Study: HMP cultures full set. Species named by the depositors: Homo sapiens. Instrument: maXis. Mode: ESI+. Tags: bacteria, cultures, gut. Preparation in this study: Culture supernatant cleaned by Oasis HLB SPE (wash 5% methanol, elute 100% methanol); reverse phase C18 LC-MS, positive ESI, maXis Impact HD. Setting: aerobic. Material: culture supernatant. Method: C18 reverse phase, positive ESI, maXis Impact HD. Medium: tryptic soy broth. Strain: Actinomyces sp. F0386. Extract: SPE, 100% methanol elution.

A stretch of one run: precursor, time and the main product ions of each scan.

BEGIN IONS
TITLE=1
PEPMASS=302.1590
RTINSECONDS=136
84.0365 635
86.0877 356
91.0436 150
102.0479 129
110.0670 176
130.0462 334
136.0715 478
147.0688 256
166.0922 150
169.1317 309
171.1055 123
197.1245 999
215.1237 182
227.0952 290
233.1202 214
244.1289 722
256.1149 157
261.1200 413
END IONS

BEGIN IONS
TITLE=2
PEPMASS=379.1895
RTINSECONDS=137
86.0879 606
87.0466 253
102.0471 202
120.0589 586
157.0924 999
158.0953 98
171.0741 101
185.0881 599
186.0947 90
199.1061 108
216.0940 101
217.0784 174
227.0988 381
326.6685 156
327.1590 208
327.6666 115
330.1646 134
340.1882 120
END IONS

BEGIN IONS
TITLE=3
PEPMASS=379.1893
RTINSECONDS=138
86.0880 392
87.0488 113
102.0484 157
120.0587 208
121.0768 102
136.0701 98
157.0914 999
185.0882 598
195.1122 170
199.1052 152
216.0958 139
217.0791 155
227.1035 292
233.1622 100
263.1377 106
326.6667 136
327.1618 330
340.1880 246
END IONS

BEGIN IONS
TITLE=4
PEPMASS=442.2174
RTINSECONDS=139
84.0361 824
86.0886 999
101.0632 200
102.0478 501
110.0651 818
116.0646 446
129.0961 601
140.0647 275
185.0904 247
199.0657 213
199.1029 188
203.0988 699
217.0779 468
231.0941 250
245.0750 613
326.6698 230
327.1619 219
425.7413 230
END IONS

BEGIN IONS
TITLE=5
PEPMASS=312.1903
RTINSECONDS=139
88.0334 87
104.0461 90
122.0898 381
129.0951 173
130.0451 110
139.1171 999
140.1179 145
155.1118 112
167.1122 863
167.1516 145
168.1157 114
183.1208 149
195.1096 959
196.1136 123
201.1100 103
272.1281 226
284.1938 149
310.2095 593
END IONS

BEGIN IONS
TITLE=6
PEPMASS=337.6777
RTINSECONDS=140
84.0359 41
130.0437 127
136.0693 74
143.1127 731
144.1155 61
147.0715 174
166.0904 21
171.1085 186
202.1172 22
227.0999 108
233.1257 178
244.1265 999
245.1291 122
261.1206 136
262.1238 23
268.1642 44
END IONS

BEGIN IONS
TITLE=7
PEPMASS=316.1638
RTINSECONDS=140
84.0715 61
104.0450 142
112.0788 188
120.0750 57
129.0965 66
153.0604 59
183.1210 123
185.0885 64
188.0908 177
200.1460 170
213.0851 160
227.1124 58
229.1526 258
230.1535 60
255.1059 84
272.1324 999
273.1377 100
292.1620 65
END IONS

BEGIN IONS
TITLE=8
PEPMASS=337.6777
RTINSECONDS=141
84.0351 66
115.0801 34
120.0754 46
130.0435 179
136.0706 118
143.1125 729
144.1153 53
147.0705 218
166.0887 24
171.1085 189
227.1002 106
233.1256 219
234.1268 28
244.1258 999
245.1297 141
246.1328 24
261.1199 140
268.1638 65
END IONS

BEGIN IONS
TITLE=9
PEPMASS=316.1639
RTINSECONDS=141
84.0347 299
84.0716 203
86.0885 231
102.0477 140
104.0444 174
112.0810 221
115.0780 123
120.0708 137
129.0969 485
130.0442 326
183.1176 214
188.0900 229
200.1482 229
227.1096 159
229.1520 379
230.1539 146
272.1320 999
273.1357 270
END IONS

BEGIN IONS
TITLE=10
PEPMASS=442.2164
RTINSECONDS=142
84.0361 710
84.0728 145
86.0882 713
101.0636 285
102.0479 404
110.0639 880
116.0639 791
129.0965 331
181.0551 162
185.0895 370
199.0694 137
203.0990 999
217.0809 283
217.1162 124
231.0947 295
245.0734 295
253.1265 170
357.1784 131
END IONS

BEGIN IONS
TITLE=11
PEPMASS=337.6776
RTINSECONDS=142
84.0384 183
86.0900 109
120.0738 190
136.0697 105
143.1121 999
144.1183 98
147.0695 145
166.0943 90
171.1083 297
172.1086 105
229.1496 225
233.1284 132
244.1253 776
245.1062 105
245.1260 141
261.1183 144
272.1338 239
273.1405 107
END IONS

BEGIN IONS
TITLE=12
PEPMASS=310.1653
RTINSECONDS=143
84.0721 124
104.0458 905
105.0478 44
106.0408 78
116.0629 35
120.0746 201
129.0952 95
130.0799 148
147.1080 208
195.1091 38
217.1293 250
226.1507 168
244.1629 999
245.1467 246
246.1287 33
246.1686 33
286.1612 87
310.1677 27
END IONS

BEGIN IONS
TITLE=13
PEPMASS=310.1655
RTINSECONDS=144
84.0737 156
86.0876 65
101.1012 36
104.0458 821
105.0496 51
106.0411 75
120.0733 127
129.0971 145
130.0781 162
147.1074 196
181.0945 40
217.1319 96
226.1514 104
244.1642 999
245.1321 89
245.1622 124
286.1610 137
310.1646 60
END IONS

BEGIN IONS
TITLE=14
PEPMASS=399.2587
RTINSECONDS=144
143.1124 76
171.1082 34
183.1458 54
215.1349 88
229.1514 999
230.1544 110
266.1106 124
351.2004 136
352.2053 29
END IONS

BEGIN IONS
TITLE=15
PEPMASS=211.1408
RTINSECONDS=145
86.0883 164
87.0935 8
98.0532 42
99.0529 7
114.0832 15
115.0851 7
137.0656 7
138.1227 52
139.1265 15
153.0600 6
154.0679 75
155.0747 17
155.1483 19
166.1197 6
183.1440 105
184.1486 10
194.1130 14
211.1405 999
END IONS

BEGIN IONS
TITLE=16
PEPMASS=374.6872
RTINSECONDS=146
84.0355 115
84.0726 83
102.0465 93
104.0448 89
120.0740 101
129.0970 123
130.0800 95
140.0653 84
147.1071 143
167.0776 689
185.0870 351
215.0808 100
217.1307 198
226.1523 89
233.0929 363
244.1629 999
245.1277 104
245.1421 105
END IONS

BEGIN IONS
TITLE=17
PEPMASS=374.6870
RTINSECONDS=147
84.0349 130
86.0880 470
87.0913 116
102.0462 121
120.0759 164
132.0969 174
140.0649 122
147.1082 227
167.0766 685
185.0868 206
197.1264 105
217.1290 120
226.1535 106
233.0909 607
242.1483 413
244.1624 999
245.1335 114
245.1556 142
END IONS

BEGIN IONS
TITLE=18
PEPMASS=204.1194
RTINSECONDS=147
86.0877 804
87.0911 46
102.0490 28
132.0952 185
158.1124 999
159.1153 119
186.1039 41
204.1207 127
END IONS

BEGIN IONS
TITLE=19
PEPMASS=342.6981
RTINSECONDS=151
86.0881 999
87.0461 96
133.0546 191
183.1440 163
185.1599 367
211.1388 104
213.0829 503
213.1553 233
214.0875 54
214.1505 63
215.1346 262
229.1508 302
230.1108 413
231.1169 62
231.1682 96
243.1306 920
244.1342 113
340.1833 73
END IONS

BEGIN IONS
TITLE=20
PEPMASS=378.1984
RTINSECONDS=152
86.0881 999
115.0823 129
125.0657 165
132.0956 81
157.0542 176
167.0777 267
175.0676 133
183.1450 116
184.1029 265
195.0740 84
201.1198 85
203.0628 166
212.0986 879
213.1027 100
229.1510 773
230.1546 168
309.1448 161
316.1478 149
END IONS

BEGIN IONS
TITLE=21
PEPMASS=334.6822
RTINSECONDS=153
86.0880 370
88.0311 55
125.0643 93
141.0969 101
156.0963 139
167.0762 128
183.1450 49
184.1036 123
195.0713 61
201.1194 999
202.1216 88
212.0990 500
213.1033 54
229.1144 84
229.1510 468
230.1540 62
309.1440 50
326.1673 55
END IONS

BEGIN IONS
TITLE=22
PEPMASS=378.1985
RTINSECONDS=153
86.0888 999
120.0748 333
125.0643 134
157.0562 221
167.0778 300
175.0678 199
183.1453 259
184.1012 181
195.0673 106
203.0619 130
211.1433 191
212.0987 612
215.1353 103
229.1512 671
230.1530 104
263.1353 208
265.1537 105
309.1422 138
END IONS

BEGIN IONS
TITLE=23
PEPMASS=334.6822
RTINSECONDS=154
86.0880 471
88.0310 50
120.0758 62
125.0631 92
141.0938 85
143.1130 50
156.0967 203
167.0772 167
183.1431 76
184.1025 186
195.0718 90
201.1192 999
202.1226 127
212.0986 438
213.1031 70
229.1500 500
239.1396 56
309.1443 80
END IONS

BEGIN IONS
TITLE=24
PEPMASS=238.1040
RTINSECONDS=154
86.0861 52
120.0734 999
121.0749 69
131.0407 47
131.9467 25
166.0833 234
167.0670 26
174.0387 32
192.0982 719
193.1019 92
202.1163 25
209.1241 21
215.1361 34
220.0946 44
238.1046 73
END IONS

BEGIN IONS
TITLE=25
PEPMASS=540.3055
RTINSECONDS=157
86.0885 170
141.0968 78
155.1130 73
183.1077 126
183.1443 142
200.1349 571
201.1309 63
211.1402 66
215.1345 999
216.1364 114
228.1275 145
230.1126 52
294.1791 52
308.1877 74
316.1817 66
359.1949 53
409.2442 84
417.7375 98
END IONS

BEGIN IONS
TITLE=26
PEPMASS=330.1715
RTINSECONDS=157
84.0356 641
86.0894 316
102.0469 865
118.0798 999
120.0753 566
141.0941 205
142.0975 182
152.0888 169
169.0917 449
183.1090 273
193.1096 491
199.1149 283
217.1300 192
227.0983 306
229.1124 296
245.1221 469
298.1468 238
316.1596 319
END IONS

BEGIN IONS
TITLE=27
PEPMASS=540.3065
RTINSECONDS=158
86.0883 195
101.0628 49
120.0729 67
126.0508 63
155.1122 78
183.1082 65
183.1471 111
199.1000 64
200.1343 386
201.1163 49
211.1376 104
215.1363 999
216.1377 92
228.1305 153
308.1949 73
316.1816 49
409.2394 61
417.7343 63
END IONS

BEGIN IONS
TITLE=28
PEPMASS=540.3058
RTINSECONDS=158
86.0874 167
98.0520 74
155.1133 152
183.1455 99
200.1369 433
201.1174 127
201.1415 82
211.1419 104
215.1348 999
216.1338 105
228.1305 239
229.1514 91
294.1746 85
308.1949 81
316.1915 81
391.2323 82
417.7361 93
418.2336 60
END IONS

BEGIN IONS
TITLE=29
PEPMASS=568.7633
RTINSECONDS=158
86.0871 293
124.0698 177
127.0798 143
141.0970 258
155.0774 395
186.1164 530
201.1201 434
214.1126 218
229.1166 235
229.1568 162
230.1101 999
284.1185 409
285.1214 129
369.1984 123
413.2215 289
413.7174 183
428.1371 179
437.2004 129
END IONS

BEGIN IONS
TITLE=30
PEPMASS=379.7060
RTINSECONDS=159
84.0352 237
86.0885 129
102.0477 324
118.0797 999
120.0738 375
143.1121 681
171.1077 547
183.1095 193
194.1207 131
199.1036 160
217.1292 678
227.0991 521
229.1140 300
245.1273 495
268.1635 503
316.1656 158
326.1699 222
344.1806 755
END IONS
